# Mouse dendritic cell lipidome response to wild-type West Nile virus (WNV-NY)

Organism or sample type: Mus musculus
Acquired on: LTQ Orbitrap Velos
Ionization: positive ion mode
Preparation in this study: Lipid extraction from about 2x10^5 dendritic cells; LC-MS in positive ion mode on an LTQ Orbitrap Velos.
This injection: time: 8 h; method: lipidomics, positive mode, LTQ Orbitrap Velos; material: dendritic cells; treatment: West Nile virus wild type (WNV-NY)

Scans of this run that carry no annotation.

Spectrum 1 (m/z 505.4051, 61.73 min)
[209.2274, 0.120]|[223.2034, 0.139]|[225.0486, 0.126]|[251.2856, 0.208]|[253.1825, 0.221]|[283.2654, 0.159]
[329.2770, 0.135]|[331.3515, 0.102]|[341.3620, 0.091]|[363.2325, 0.092]|[375.4134, 0.107]|[475.5436, 0.144]
[487.4754, 1.000]|[488.5813, 0.153]

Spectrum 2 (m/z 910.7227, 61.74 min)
[288.0129, 0.294]|[311.3671, 0.229]|[540.9495, 0.182]|[640.0503, 0.178]|[650.6646, 0.914]|[727.6339, 0.304]
[760.0549, 0.576]|[846.9757, 0.269]|[852.8781, 0.294]|[854.5985, 0.419]|[861.3733, 0.583]|[864.8074, 0.235]
[884.4092, 0.415]|[892.9761, 1.000]

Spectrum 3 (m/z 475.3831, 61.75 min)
[99.1206, 0.538]|[113.0875, 0.227]|[141.1437, 0.648]|[149.1304, 0.194]|[155.2014, 0.422]|[169.1403, 0.472]
[289.1270, 1.000]|[303.1664, 0.613]|[307.2064, 0.556]|[315.0534, 0.049]|[317.3199, 0.653]|[321.2512, 0.362]
[335.3603, 0.270]|[457.4504, 0.184]

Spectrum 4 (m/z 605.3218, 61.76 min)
[147.1182, 0.089]|[159.0821, 0.171]|[193.0431, 0.096]|[213.1659, 0.119]|[215.1452, 0.300]|[223.0542, 0.335]
[241.0648, 0.096]|[243.1768, 0.113]|[271.2085, 0.672]|[279.1173, 1.000]|[297.1281, 0.147]|[335.1803, 0.256]
[343.0893, 0.103]|[605.3214, 0.155]

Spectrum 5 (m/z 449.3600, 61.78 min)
[85.1050, 0.371]|[86.1188, 0.147]|[99.1343, 0.242]|[141.1570, 0.839]|[142.1198, 0.610]|[143.1555, 0.180]
[148.9857, 0.107]|[289.2182, 0.278]|[290.1532, 0.976]|[291.1656, 1.000]|[307.1990, 0.094]|[308.1935, 0.303]
[309.1822, 0.336]|[431.4168, 0.330]

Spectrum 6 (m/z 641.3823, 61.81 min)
[195.0421, 0.485]|[267.3309, 0.508]|[311.3357, 0.061]|[340.0811, 0.220]|[412.3810, 0.058]|[483.6845, 0.052]
[515.4570, 0.051]|[578.6409, 0.086]|[582.5860, 0.057]|[583.6155, 0.056]|[605.6346, 0.076]|[622.6170, 0.130]
[623.5615, 0.645]|[624.3811, 1.000]

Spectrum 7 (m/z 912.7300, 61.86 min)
[228.1782, 0.167]|[283.2577, 0.174]|[537.5631, 0.166]|[592.3562, 0.256]|[597.2661, 0.198]|[619.8572, 0.236]
[652.7255, 1.000]|[683.6622, 0.373]|[729.8926, 0.181]|[736.7515, 0.147]|[806.4243, 0.226]|[830.8958, 0.155]
[894.6660, 0.337]|[895.8435, 0.727]

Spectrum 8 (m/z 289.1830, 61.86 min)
[98.9850, 0.344]|[106.0869, 0.287]|[121.0292, 0.188]|[125.0011, 0.369]|[160.9772, 0.256]|[162.9752, 0.406]
[168.9664, 0.132]|[172.9730, 0.720]|[174.9160, 1.000]|[177.0687, 0.171]|[179.0746, 0.347]|[190.9844, 0.150]
[224.9668, 0.227]|[260.7560, 0.154]

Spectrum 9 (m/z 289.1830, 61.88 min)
[147.1438, 0.096]|[149.0724, 0.262]|[191.1630, 0.138]|[224.9704, 0.099]|[226.9402, 0.167]|[229.1458, 0.288]
[243.0662, 0.126]|[247.2352, 0.136]|[254.1464, 0.197]|[259.1292, 0.105]|[261.2327, 0.192]|[271.1827, 1.000]
[272.1571, 0.288]|[286.0387, 0.098]

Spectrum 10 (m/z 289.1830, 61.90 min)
[95.0878, 0.086]|[149.1027, 0.084]|[151.1942, 0.098]|[166.1066, 0.140]|[176.1515, 0.073]|[179.1350, 0.157]
[199.1734, 0.074]|[201.1680, 0.114]|[205.1201, 0.173]|[219.0989, 0.072]|[229.0554, 0.288]|[247.1559, 0.254]
[271.1868, 1.000]|[272.1111, 0.162]

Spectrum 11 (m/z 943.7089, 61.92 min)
[338.1846, 0.245]|[469.4256, 0.361]|[483.4552, 0.417]|[485.5569, 0.269]|[497.5630, 0.997]|[507.3963, 0.311]
[548.4467, 0.290]|[712.5365, 0.237]|[858.8494, 0.739]|[869.7377, 0.407]|[878.3527, 0.431]|[881.6591, 0.633]
[925.8080, 1.000]|[926.7181, 0.338]

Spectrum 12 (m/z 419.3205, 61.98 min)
[127.0487, 0.705]|[141.1397, 0.187]|[149.0041, 0.270]|[165.0906, 0.075]|[167.0473, 0.191]|[261.1726, 0.217]
[275.1207, 1.000]|[279.2580, 0.072]|[289.1915, 0.271]|[293.2690, 0.152]|[307.2249, 0.074]|[363.2571, 0.144]
[401.4597, 0.415]|[402.4519, 0.134]
